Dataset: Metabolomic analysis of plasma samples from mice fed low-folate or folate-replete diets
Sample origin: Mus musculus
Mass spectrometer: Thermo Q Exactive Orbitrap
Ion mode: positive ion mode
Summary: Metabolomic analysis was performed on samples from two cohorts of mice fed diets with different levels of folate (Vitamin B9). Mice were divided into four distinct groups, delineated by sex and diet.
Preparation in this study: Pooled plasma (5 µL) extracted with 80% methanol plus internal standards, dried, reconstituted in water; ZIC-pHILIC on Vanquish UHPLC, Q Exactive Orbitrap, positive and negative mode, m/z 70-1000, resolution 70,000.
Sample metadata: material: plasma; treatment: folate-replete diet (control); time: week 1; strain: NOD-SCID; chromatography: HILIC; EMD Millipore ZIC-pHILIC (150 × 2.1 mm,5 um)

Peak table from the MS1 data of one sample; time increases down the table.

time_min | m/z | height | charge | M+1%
19.94 | 141.051 | 1.3e5 | - | -
19.94 | 311.944 | 9.8e4 | - | -
19.96 | 212.014 | 1.6e5 | - | -
19.96 | 233.967 | 1.3e5 | - | -
19.96 | 261.121 | 1.0e5 | - | -
19.96 | 119.040 | 9.6e4 | - | -
19.98 | 95.060 | 9.7e5 | - | -
19.98 | 445.164 | 3.5e5 | - | -
19.98 | 86.060 | 1.0e5 | - | -
19.98 | 274.932 | 9.6e4 | - | -
19.98 | 600.283 | 9.3e4 | - | -
27.07 | 1068.385 | 1.2e5 | - | -
27.23 | 1085.154 | 8.4e4 | - | -
27.37 | 1078.971 | 8.5e4 | - | -
27.48 | 1090.416 | 9.4e4 | - | -
27.48 | 1089.656 | 2.2e5 | - | -
27.49 | 1091.783 | 2.1e5 | - | -
27.49 | 1091.408 | 1.4e5 | 2 | 156
27.50 | 1089.531 | 2.5e5 | - | -
27.50 | 1089.155 | 1.1e5 | - | -
27.50 | 1091.659 | 2.6e5 | - | -
27.50 | 1092.034 | 2.0e5 | - | -
27.50 | 1084.537 | 8.7e4 | - | -
27.50 | 1089.033 | 8.7e4 | - | -
27.51 | 1092.158 | 1.4e5 | - | -
27.52 | 1089.407 | 2.3e5 | - | -
27.52 | 1097.274 | 9.5e4 | - | -
27.52 | 1092.281 | 1.2e5 | - | -
27.52 | 1091.535 | 2.0e5 | - | -
27.52 | 1064.856 | 8.9e4 | - | -
27.53 | 1089.281 | 1.9e5 | - | -
27.53 | 1092.653 | 9.2e4 | - | -
27.53 | 1042.683 | 9.1e4 | - | -
27.54 | 1089.908 | 2.7e5 | - | -
27.54 | 1075.731 | 1.2e5 | - | -
27.54 | 1092.405 | 1.2e5 | - | -
27.54 | 1092.532 | 9.6e4 | - | -
27.56 | 1088.440 | 1.1e5 | - | -
27.56 | 1069.820 | 9.5e4 | - | -
27.56 | 1078.002 | 8.5e4 | - | -
27.56 | 1089.782 | 1.9e5 | - | -
27.56 | 1048.367 | 1.2e5 | - | -
27.56 | 1090.032 | 1.1e5 | - | -
27.57 | 1090.159 | 8.7e4 | 2 | 78
27.58 | 1079.050 | 1.2e5 | - | -
27.60 | 1091.284 | 1.6e5 | - | -
27.61 | 1073.491 | 8.6e4 | - | -
27.61 | 1061.120 | 9.0e4 | - | -
27.62 | 1046.675 | 1.7e5 | - | -
27.62 | 1062.825 | 1.1e5 | - | -
27.63 | 1073.201 | 1.7e5 | - | -
27.64 | 1035.048 | 1.0e5 | - | -
27.64 | 1031.314 | 9.4e4 | - | -
27.65 | 1035.235 | 9.1e4 | - | -
27.66 | 1072.723 | 8.6e4 | - | -
27.67 | 1074.821 | 8.7e4 | 2 | 80
27.72 | 1035.195 | 8.4e4 | - | -
27.73 | 1092.160 | 9.1e4 | - | -
27.73 | 1089.657 | 1.1e5 | - | -
27.85 | 1091.784 | 9.0e4 | - | -
